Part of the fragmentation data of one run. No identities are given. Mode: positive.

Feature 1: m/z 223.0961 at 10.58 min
"Peak m/z","height"
"72.937","4"
"96.972","5"
"97.969","24"
"113.963","44"
"137.964","16"
"138.971","6"
"140.962","10"
"141.958","51"
"149.023","100"
"150.027","6"
"155.975","4"
"156.983","4"
"159.946","6"
"177.054","8"
"182.962","7"
"190.026","4"
"208.036","5"
"213.054","8"

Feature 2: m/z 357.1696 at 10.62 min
"Peak m/z","height"
"75.026","6"
"114.109","5"
"118.078","21"
"137.060","11"
"161.096","100"
"162.100","11"
"170.154","25"
"176.119","24"
"177.091","41"
"177.123","7"
"178.095","7"
"192.066","33"
"249.185","99"
"250.189","32"
"264.244","6"

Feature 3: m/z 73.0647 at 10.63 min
"Peak m/z","height"
"51.621","17"
"57.879","22"
"73.065","100"

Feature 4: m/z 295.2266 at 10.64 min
"Peak m/z","height"
"81.069","3"
"89.059","4"
"93.070","5"
"95.085","6"
"97.065","4"
"105.070","4"
"111.008","4"
"115.039","24"
"129.018","21"
"149.023","8"
"157.049","100"
"158.053","16"
"171.138","73"
"172.141","14"
"259.000","4"

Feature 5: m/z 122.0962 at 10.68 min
"Peak m/z","height"
"52.047","2"
"52.052","1"
"56.928","1"
"56.965","12"
"61.007","29"
"70.013","42"
"77.020","2"
"79.018","13"
"79.054","3"
"81.070","4"
"83.091","2"
"86.026","4"
"95.049","4"
"116.889","2"
"122.096","100"

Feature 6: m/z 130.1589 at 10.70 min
"Peak m/z","height"
"68.993","4"
"71.940","2"
"72.937","6"
"73.065","1"
"75.026","2"
"77.999","12"
"82.996","2"
"85.006","1"
"87.004","11"
"89.060","5"
"97.968","1"
"98.013","1"
"111.968","4"
"112.967","16"
"113.964","100"
"114.966","2"
"127.979","8"
"130.159","5"

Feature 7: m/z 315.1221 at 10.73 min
"Peak m/z","height"
"91.054","4"
"92.058","3"
"105.034","3"
"109.065","2"
"123.044","3"
"134.036","2"
"137.060","85"
"138.063","3"
"149.023","1"
"149.060","21"
"151.040","3"
"152.047","2"
"161.060","4"
"167.070","100"
"168.074","4"
"177.055","1"
"191.070","2"
"283.096","2"

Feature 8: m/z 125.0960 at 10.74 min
"Peak m/z","height"
"83.049","33"
"84.044","30"
"107.085","28"
"111.021","64"
"125.097","100"

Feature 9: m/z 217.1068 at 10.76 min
"Peak m/z","height"
"55.055","2"
"69.070","4"
"83.049","21"
"83.053","3"
"85.065","4"
"95.085","3"
"101.059","10"
"111.044","44"
"111.117","3"
"133.929","3"
"135.927","4"
"155.070","100"
"156.074","5"
"173.081","86"
"174.085","4"
"199.096","5"
"207.171","2"
"217.106","84"

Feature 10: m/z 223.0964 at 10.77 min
"Peak m/z","height"
"72.937","6"
"96.972","7"
"97.969","23"
"113.964","57"
"127.979","5"
"137.964","26"
"138.972","7"
"140.961","15"
"141.958","60"
"149.023","100"
"150.027","5"
"155.975","6"
"156.982","5"
"159.946","9"
"177.055","9"
"182.962","9"
"192.078","5"
"208.036","7"

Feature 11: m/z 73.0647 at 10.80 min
"Peak m/z","height"
"58.546","19"
"60.365","18"
"64.001","21"
"73.065","100"

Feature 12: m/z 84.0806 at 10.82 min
"Peak m/z","height"
"56.050","69"
"84.081","100"

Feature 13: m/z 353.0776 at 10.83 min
"Peak m/z","height"
"77.011","3"
"89.060","4"
"90.870","3"
"109.101","3"
"133.112","3"
"137.060","100"
"138.063","5"
"148.996","3"
"161.060","7"
"164.019","29"
"173.024","30"
"182.031","3"
"245.111","3"
"284.103","4"
"285.111","4"
"338.036","4"
"339.031","34"
"340.036","5"

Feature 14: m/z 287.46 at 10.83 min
"Peak m/z","height"
"75.026","1"
"109.065","1"
"110.068","2"
"137.060","100"
"137.843","1"
"138.063","98"
"139.065","51"
"140.067","3"
"161.059","6"
"162.063","9"
"163.065","7"
"177.055","1"
"178.059","2"
"179.060","1"
"259.123","2"

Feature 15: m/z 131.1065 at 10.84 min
"Peak m/z","height"
"68.994","3"
"72.937","5"
"73.065","3"
"75.026","4"
"77.999","10"
"78.999","17"
"82.996","3"
"83.997","3"
"87.004","8"
"88.004","17"
"89.060","3"
"97.009","2"
"98.961","3"
"112.967","6"
"113.964","100"
"114.967","3"
"115.964","37"
"127.979","7"

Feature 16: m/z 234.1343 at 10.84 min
"Peak m/z","height"
"57.070","4"
"83.049","7"
"93.026","4"
"100.112","5"
"101.060","5"
"111.044","23"
"131.105","4"
"153.973","4"
"155.070","40"
"173.081","61"
"189.021","4"
"193.049","7"
"217.107","100"

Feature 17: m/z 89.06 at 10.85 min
"Peak m/z","height"
"70.065","63"
"72.044","100"
"72.081","31"

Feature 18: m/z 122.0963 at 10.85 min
"Peak m/z","height"
"56.965","7"
"61.007","14"
"70.013","19"
"79.018","9"
"79.054","5"
"81.070","2"
"85.082","1"
"92.980","1"
"95.049","2"
"122.096","100"

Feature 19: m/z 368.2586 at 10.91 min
"Peak m/z","height"
"52.037","4"
"85.900","5"
"136.109","5"
"147.117","10"
"184.226","6"
"187.993","6"
"315.660","7"
"327.077","13"
"368.258","100"

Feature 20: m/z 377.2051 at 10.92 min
"Peak m/z","height"
"75.026","100"
"78.932","6"
"93.037","7"
"115.057","6"
"118.032","39"
"136.042","6"
"146.981","7"
"221.055","10"
"224.237","10"
"256.209","62"
"274.221","26"
"277.117","11"
"286.220","35"
"321.142","9"
"377.206","25"

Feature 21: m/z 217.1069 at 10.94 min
"Peak m/z","height"
"69.070","4"
"83.049","18"
"85.065","3"
"89.060","3"
"101.060","7"
"103.991","4"
"111.044","48"
"133.928","3"
"135.926","6"
"155.070","100"
"156.073","4"
"173.081","83"
"199.097","5"
"217.106","83"

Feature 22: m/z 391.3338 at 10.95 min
"Peak m/z","height"
"53.078","2"
"57.070","5"
"75.026","33"
"76.970","2"
"117.073","5"
"119.917","3"
"140.815","3"
"149.023","100"
"286.219","12"

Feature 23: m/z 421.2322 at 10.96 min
"Peak m/z","height"
"64.893","7"
"75.026","33"
"146.981","100"
"149.045","36"
"158.876","7"
"178.225","6"
"205.983","9"
"206.002","7"
"221.056","35"
"248.075","8"
"273.032","7"
"318.820","7"
"321.143","93"
"339.031","28"
"360.239","12"
"388.879","7"
"421.232","51"

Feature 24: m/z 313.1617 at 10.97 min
"Peak m/z","height"
"91.054","100"
"92.057","4"
"95.085","1"
"107.049","31"
"113.057","6"
"121.065","1"
"147.080","1"
"149.023","46"
"150.027","1"
"177.016","1"
"201.037","4"
"213.109","2"

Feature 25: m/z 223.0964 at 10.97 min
"Peak m/z","height"
"96.972","6"
"97.969","15"
"113.964","31"
"129.138","4"
"137.964","25"
"138.972","6"
"140.962","11"
"141.935","5"
"141.959","35"
"149.023","100"
"150.027","5"
"155.975","5"
"156.983","6"
"159.946","8"
"177.054","7"
"182.962","9"
"190.026","4"
"208.037","4"

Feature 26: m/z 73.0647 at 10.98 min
"Peak m/z","height"
"56.050","14"
"56.225","14"
"73.065","100"

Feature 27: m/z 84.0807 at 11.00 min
"Peak m/z","height"
"83.060","100"
"84.044","36"
"84.063","10"
"84.081","10"

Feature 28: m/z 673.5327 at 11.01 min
"Peak m/z","height"
"75.026","100"
"93.036","4"
"117.073","31"
"189.969","2"
"286.220","21"
"304.231","10"
"328.265","9"
"343.027","3"
"363.295","3"
"398.841","3"

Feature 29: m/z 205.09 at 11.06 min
"Peak m/z","height"
"56.931","3"
"57.070","11"
"74.068","2"
"113.964","6"
"149.023","100"
"150.027","4"

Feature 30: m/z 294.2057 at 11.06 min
"Peak m/z","height"
"57.070","6"
"103.119","2"
"110.941","3"
"115.039","29"
"129.018","20"
"133.050","3"
"157.049","100"
"161.096","23"
"165.055","6"
"171.138","30"
"175.111","5"
"203.106","26"
"221.117","56"
"232.744","3"

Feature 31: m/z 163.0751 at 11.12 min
"Peak m/z","height"
"55.054","7"
"57.070","28"
"89.060","45"
"93.070","4"
"105.033","100"
"144.105","5"
"145.064","6"
"163.075","54"

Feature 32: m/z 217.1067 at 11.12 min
"Peak m/z","height"
"80.116","3"
"83.049","23"
"86.994","3"
"101.060","7"
"111.044","46"
"135.926","6"
"155.070","100"
"173.081","82"
"174.084","5"
"202.048","3"
"202.853","4"
"217.106","94"

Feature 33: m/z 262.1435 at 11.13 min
"Peak m/z","height"
"52.938","2"
"57.070","5"
"75.026","34"
"76.026","2"
"93.036","2"
"113.963","3"
"161.096","16"
"168.207","2"
"221.117","3"
"257.154","3"
"258.152","4"
"262.143","100"

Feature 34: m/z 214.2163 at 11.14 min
"Peak m/z","height"
"51.946","3"
"95.086","4"
"129.943","4"
"131.929","25"
"154.967","4"
"161.129","4"
"214.216","100"

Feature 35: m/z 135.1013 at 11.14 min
"Peak m/z","height"
"73.065","100"
"74.068","2"
"89.060","20"
"117.091","4"

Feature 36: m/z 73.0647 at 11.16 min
"Peak m/z","height"
"68.573","12"
"73.065","100"

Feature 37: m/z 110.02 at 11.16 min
"Peak m/z","height"
"69.070","20"
"72.937","39"
"77.999","100"
"78.941","20"
"78.998","31"
"87.004","87"
"88.004","23"

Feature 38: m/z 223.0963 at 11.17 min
"Peak m/z","height"
"95.049","2"
"96.972","4"
"97.968","8"
"113.964","18"
"129.139","4"
"137.964","21"
"138.972","7"
"140.962","8"
"141.936","4"
"141.958","22"
"149.023","100"
"150.027","5"
"155.975","6"
"156.983","5"
"159.946","7"
"177.055","7"
"182.962","10"
"208.037","4"

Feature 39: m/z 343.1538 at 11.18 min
"Peak m/z","height"
"75.026","62"
"82.009","3"
"105.033","79"
"117.073","5"
"120.155","3"
"163.075","100"
"301.141","14"
"302.144","7"

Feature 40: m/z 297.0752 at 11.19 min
"Peak m/z","height"
"110.057","3"
"169.961","3"
"191.146","3"
"224.173","4"
"225.090","4"
"241.085","4"
"269.080","33"
"282.052","4"
"297.075","100"

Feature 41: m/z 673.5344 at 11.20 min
"Peak m/z","height"
"75.026","100"
"76.025","2"
"89.041","2"
"93.036","7"
"93.964","1"
"107.052","1"
"117.073","30"
"286.219","18"
"304.231","8"
"328.265","8"
"360.237","2"

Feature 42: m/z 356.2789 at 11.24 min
"Peak m/z","height"
"60.943","3"
"118.078","21"
"159.116","5"
"160.124","5"
"161.096","100"
"162.100","5"
"174.187","4"
"176.120","28"
"177.091","52"
"178.094","4"
"249.185","89"
"250.188","7"
"283.146","9"
"330.253","4"
"353.140","4"

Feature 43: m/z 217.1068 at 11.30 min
"Peak m/z","height"
"55.054","3"
"69.070","4"
"83.049","19"
"84.934","3"
"101.060","6"
"111.044","48"
"111.116","4"
"133.930","5"
"135.926","5"
"155.070","89"
"173.081","65"
"174.084","4"
"217.105","100"

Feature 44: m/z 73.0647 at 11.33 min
"Peak m/z","height"
"61.296","18"
"66.257","19"
"73.065","100"

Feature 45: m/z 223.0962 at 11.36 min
"Peak m/z","height"
"67.054","2"
"96.972","3"
"97.969","6"
"113.963","11"
"129.139","4"
"137.964","25"
"138.972","9"
"140.962","7"
"141.935","5"
"141.958","16"
"149.023","100"
"150.027","6"
"155.975","6"
"156.983","6"
"159.946","8"
"177.054","8"
"182.962","12"
"200.973","2"

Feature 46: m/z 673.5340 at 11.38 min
"Peak m/z","height"
"75.026","100"
"76.026","1"
"89.042","4"
"93.037","5"
"94.130","1"
"107.052","1"
"117.073","31"
"123.053","1"
"149.045","1"
"156.097","1"
"286.219","22"
"304.230","11"
"305.221","1"
"323.193","1"
"328.266","9"
"497.874","1"
"528.474","2"
"564.688","1"

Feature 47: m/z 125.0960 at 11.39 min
"Peak m/z","height"
"74.009","71"
"125.097","100"

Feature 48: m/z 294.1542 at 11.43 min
"Peak m/z","height"
"85.950","2"
"102.109","3"
"105.018","3"
"111.008","4"
"115.039","36"
"129.018","22"
"149.024","5"
"157.049","100"
"171.138","15"
"202.874","3"
"285.053","3"

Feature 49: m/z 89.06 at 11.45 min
"Peak m/z","height"
"61.028","50"
"70.065","98"
"72.044","100"
"72.081","62"
"89.059","39"

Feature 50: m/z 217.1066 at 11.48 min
"Peak m/z","height"
"69.070","5"
"83.049","22"
"101.060","6"
"111.044","47"
"155.070","100"
"173.081","73"
"199.097","7"
"217.106","92"

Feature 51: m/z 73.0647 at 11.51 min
"Peak m/z","height"
"53.044","34"
"73.065","100"

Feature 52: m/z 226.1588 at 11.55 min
"Peak m/z","height"
"98.961","5"
"99.969","20"
"114.956","6"
"115.964","2"
"117.980","8"
"127.975","1"
"134.097","1"
"139.987","2"
"140.996","1"
"143.959","14"
"186.221","19"
"226.159","100"

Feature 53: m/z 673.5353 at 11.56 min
"Peak m/z","height"
"75.026","100"
"76.026","1"
"89.041","2"
"93.037","8"
"117.073","31"
"149.045","1"
"286.219","19"
"287.222","3"
"304.230","9"
"328.266","10"
"360.240","1"

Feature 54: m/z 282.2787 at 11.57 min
"Peak m/z","height"
"69.070","54"
"82.868","52"
"104.089","60"
"151.028","100"
"161.061","59"
"164.110","65"

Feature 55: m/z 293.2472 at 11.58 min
"Peak m/z","height"
"89.060","5"
"115.039","29"
"129.018","18"
"146.990","5"
"157.049","100"
"184.113","5"
"234.888","5"
"256.227","5"
"257.227","7"

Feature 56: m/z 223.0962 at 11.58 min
"Peak m/z","height"
"95.049","2"
"96.972","2"
"97.969","2"
"113.964","7"
"129.138","2"
"137.964","19"
"138.972","6"
"140.961","5"
"141.935","6"
"141.959","8"
"149.023","100"
"150.026","3"
"155.975","5"
"156.982","2"
"159.946","6"
"177.055","7"
"182.962","10"
"200.972","5"

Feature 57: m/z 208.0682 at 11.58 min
"Peak m/z","height"
"59.049","33"
"73.065","69"
"83.999","5"
"84.959","8"
"151.075","12"
"179.070","22"
"180.075","7"
"200.810","7"
"208.068","100"

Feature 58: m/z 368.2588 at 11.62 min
"Peak m/z","height"
"80.075","6"
"123.044","8"
"177.089","6"
"184.207","6"
"186.222","13"
"327.078","8"
"368.258","100"

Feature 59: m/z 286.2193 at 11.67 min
"Peak m/z","height"
"75.026","15"
"109.065","1"
"137.060","100"
"138.063","18"
"161.060","8"
"230.212","3"
"242.231","5"
"286.220","11"

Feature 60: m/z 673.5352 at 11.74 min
"Peak m/z","height"
"75.026","100"
"89.042","3"
"93.037","6"
"107.052","1"
"117.073","30"
"286.219","20"
"287.222","1"
"304.230","10"
"328.266","10"
"360.238","1"

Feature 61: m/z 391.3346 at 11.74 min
"Peak m/z","height"
"50.985","4"
"75.026","71"
"96.949","6"
"117.073","7"
"145.113","7"
"149.023","100"
"248.225","7"
"286.219","23"
"298.796","5"
"304.230","11"

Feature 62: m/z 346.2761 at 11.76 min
"Peak m/z","height"
"75.026","100"
"76.026","2"
"89.042","3"
"93.037","6"
"117.073","15"
"230.211","4"
"242.230","6"
"260.240","2"
"286.219","66"
"287.222","7"
"304.230","20"
"305.232","2"
"318.245","1"

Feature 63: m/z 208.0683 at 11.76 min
"Peak m/z","height"
"59.049","48"
"66.061","8"
"73.065","73"
"151.075","18"
"166.084","12"
"176.083","10"
"179.071","13"
"192.042","11"
"208.068","100"

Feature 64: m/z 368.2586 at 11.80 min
"Peak m/z","height"
"75.885","5"
"102.990","5"
"123.044","11"
"186.221","9"
"203.000","9"
"229.250","6"
"327.077","11"
"368.258","100"

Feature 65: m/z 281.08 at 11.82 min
"Peak m/z","height"
"119.141","1"
"140.011","1"
"149.023","19"
"150.026","20"
"151.028","1"
"202.126","1"
"239.089","3"
"258.296","1"
"264.710","1"
"266.057","2"
"281.080","100"

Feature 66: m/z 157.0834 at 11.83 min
"Peak m/z","height"
"74.937","5"
"75.026","18"
"80.089","3"
"102.091","4"
"115.964","18"
"139.978","3"
"157.083","100"

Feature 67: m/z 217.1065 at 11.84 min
"Peak m/z","height"
"65.033","3"
"83.049","8"
"94.117","4"
"101.059","6"
"111.044","28"
"155.070","80"
"156.074","3"
"173.081","70"
"217.105","100"

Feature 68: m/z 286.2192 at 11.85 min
"Peak m/z","height"
"57.034","2"
"75.026","28"
"109.065","3"
"118.031","1"
"137.060","100"
"138.063","17"
"152.888","1"
"161.059","9"
"242.229","10"
"286.218","14"

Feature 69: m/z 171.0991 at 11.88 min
"Peak m/z","height"
"60.089","6"
"66.016","7"
"72.044","8"
"171.099","100"

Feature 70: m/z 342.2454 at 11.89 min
"Peak m/z","height"
"61.972","6"
"75.026","100"
"105.033","6"
"115.901","5"
"117.073","11"
"156.154","6"
"164.079","6"
"256.209","8"
"301.140","42"

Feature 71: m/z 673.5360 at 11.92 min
"Peak m/z","height"
"75.026","100"
"76.025","2"
"89.042","3"
"93.037","6"
"107.052","1"
"117.073","29"
"286.219","21"
"304.230","10"
"328.265","8"
"360.239","1"

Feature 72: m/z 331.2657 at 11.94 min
"Peak m/z","height"
"75.026","52"
"76.025","27"
"76.029","11"
"77.023","100"
"80.105","5"
"91.054","10"
"95.034","6"
"119.070","8"
"149.023","8"
"149.060","12"
"210.023","7"
"214.870","6"
"288.218","14"
"309.224","7"

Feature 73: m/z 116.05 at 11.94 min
"Peak m/z","height"
"59.049","2"
"74.096","3"
"75.026","100"
"76.025","1"
"88.076","7"
"89.042","6"
"89.060","4"
"93.037","10"

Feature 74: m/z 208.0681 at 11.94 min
"Peak m/z","height"
"51.026","8"
"59.049","52"
"69.906","9"
"73.065","93"
"74.068","11"
"102.896","10"
"106.130","11"
"130.173","10"
"151.076","22"
"163.074","14"
"208.068","100"

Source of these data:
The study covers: Bacteria, Fungi
Mass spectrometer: Q Exactive Plus
Study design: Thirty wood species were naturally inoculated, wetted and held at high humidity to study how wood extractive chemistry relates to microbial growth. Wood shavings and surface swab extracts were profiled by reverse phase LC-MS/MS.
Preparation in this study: Wood shavings (20 mg) extracted in 50/50 methanol/water overnight; swabs extracted in ethanol; dried and reconstituted in 5% acetonitrile/water with 0.1% formic acid; reverse phase LC-MS/MS on Q Exactive Plus.
Material: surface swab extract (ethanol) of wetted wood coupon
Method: reverse phase LC-MS/MS, Q Exactive Plus
Extract: ethanol swab extract
Title: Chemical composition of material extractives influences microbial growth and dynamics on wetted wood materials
